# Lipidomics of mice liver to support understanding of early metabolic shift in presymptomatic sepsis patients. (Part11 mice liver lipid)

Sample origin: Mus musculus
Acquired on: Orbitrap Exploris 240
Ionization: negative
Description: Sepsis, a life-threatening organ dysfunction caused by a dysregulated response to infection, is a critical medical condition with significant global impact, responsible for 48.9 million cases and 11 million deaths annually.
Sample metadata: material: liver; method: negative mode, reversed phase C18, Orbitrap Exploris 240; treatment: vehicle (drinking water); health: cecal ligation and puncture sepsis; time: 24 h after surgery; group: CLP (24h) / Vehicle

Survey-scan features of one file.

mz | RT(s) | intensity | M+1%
985.637 | 853 | 9.0e4 | -
201.071 | 853 | 8.8e4 | -
1448.205 | 853 | 8.3e4 | 99
1125.623 | 853 | 7.4e4 | 62
1191.233 | 853 | 6.8e4 | 61
995.665 | 854 | 2.4e5 | 50
1057.636 | 854 | 8.7e4 | 67
598.854 | 854 | 7.1e4 | -
1206.261 | 855 | 1.7e5 | -
684.547 | 855 | 9.6e4 | -
1209.259 | 855 | 8.6e4 | -
807.487 | 855 | 8.2e4 | -
685.543 | 856 | 4.0e5 | 45
757.505 | 856 | 3.8e5 | 42
299.002 | 856 | 3.1e5 | -
753.531 | 856 | 2.1e5 | 43
346.018 | 856 | 1.9e5 | -
1158.169 | 856 | 1.5e5 | 111
756.373 | 856 | 1.3e5 | 40
1363.208 | 856 | 1.2e5 | -
766.401 | 856 | 1.2e5 | 47
702.533 | 856 | 7.1e4 | -
675.514 | 856 | 6.6e4 | 55
1252.214 | 856 | 6.4e4 | -
965.195 | 856 | 1.1e5 | -
1268.173 | 858 | 1.2e5 | 80
1368.161 | 860 | 7.4e4 | -
368.889 | 861 | 2.3e5 | -
201.071 | 861 | 1.4e5 | -
1422.177 | 861 | 1.1e5 | -
1424.174 | 861 | 9.2e4 | 107
468.896 | 861 | 9.2e4 | -
1098.202 | 861 | 7.4e4 | -
786.842 | 861 | 7.1e4 | -
728.538 | 862 | 1.6e5 | 31
726.539 | 862 | 1.6e5 | -
607.328 | 862 | 1.4e5 | 60
750.577 | 862 | 1.0e5 | -
395.908 | 862 | 1.0e5 | -
712.838 | 862 | 1.0e5 | -
1188.251 | 862 | 7.7e4 | -
394.892 | 862 | 7.2e4 | -
494.836 | 862 | 6.4e4 | -
356.923 | 862 | 6.3e4 | -
203.087 | 862 | 3.8e5 | -
781.508 | 862 | 3.5e5 | 50
771.479 | 862 | 3.5e5 | 65
446.906 | 862 | 2.9e5 | -
718.616 | 862 | 2.8e5 | 59
1341.243 | 862 | 2.2e5 | -
786.630 | 862 | 2.1e5 | 53
646.613 | 862 | 2.0e5 | -
791.536 | 862 | 1.7e5 | 68
647.616 | 862 | 1.5e5 | -
744.582 | 862 | 1.4e5 | -
1340.243 | 862 | 1.4e5 | -
504.864 | 862 | 1.3e5 | -
731.630 | 862 | 1.1e5 | 66
708.826 | 862 | 1.0e5 | -
830.570 | 862 | 1.0e5 | -
1354.190 | 862 | 8.6e4 | 103
599.870 | 862 | 8.2e4 | -
761.657 | 862 | 7.7e4 | -
322.904 | 862 | 7.5e4 | -
227.493 | 862 | 6.9e4 | -
679.368 | 862 | 6.9e4 | -
765.624 | 862 | 6.7e4 | -
1307.188 | 863 | 1.7e5 | 111
203.074 | 863 | 1.7e5 | -
232.915 | 863 | 1.6e5 | -
436.877 | 863 | 1.4e5 | -
1423.176 | 863 | 1.3e5 | -
1306.203 | 863 | 1.1e5 | -
1421.176 | 863 | 1.1e5 | -
804.605 | 863 | 1.0e5 | -
370.886 | 863 | 9.5e4 | -
1347.153 | 863 | 9.4e4 | -
261.892 | 863 | 7.8e4 | -
1370.163 | 863 | 7.4e4 | -
506.861 | 863 | 7.1e4 | -
1401.234 | 863 | 6.8e4 | -
402.884 | 863 | 6.5e4 | -
535.288 | 863 | 6.4e4 | -
1458.207 | 863 | 6.3e4 | 131
780.581 | 864 | 1.9e5 | 63
644.851 | 864 | 1.5e5 | -
1311.190 | 864 | 1.3e5 | -
736.565 | 864 | 1.0e5 | -
1305.205 | 864 | 8.5e4 | -
560.886 | 864 | 8.0e4 | -
1222.132 | 864 | 7.1e4 | -
856.687 | 864 | 2.3e5 | 55
234.912 | 864 | 6.8e4 | -
1367.163 | 864 | 6.5e4 | -
1099.201 | 865 | 8.9e4 | 68
1189.246 | 865 | 8.3e4 | 79
1303.238 | 865 | 6.7e4 | -
1097.201 | 866 | 7.1e4 | -
1187.251 | 866 | 6.8e4 | -
1476.206 | 867 | 3.4e5 | 89
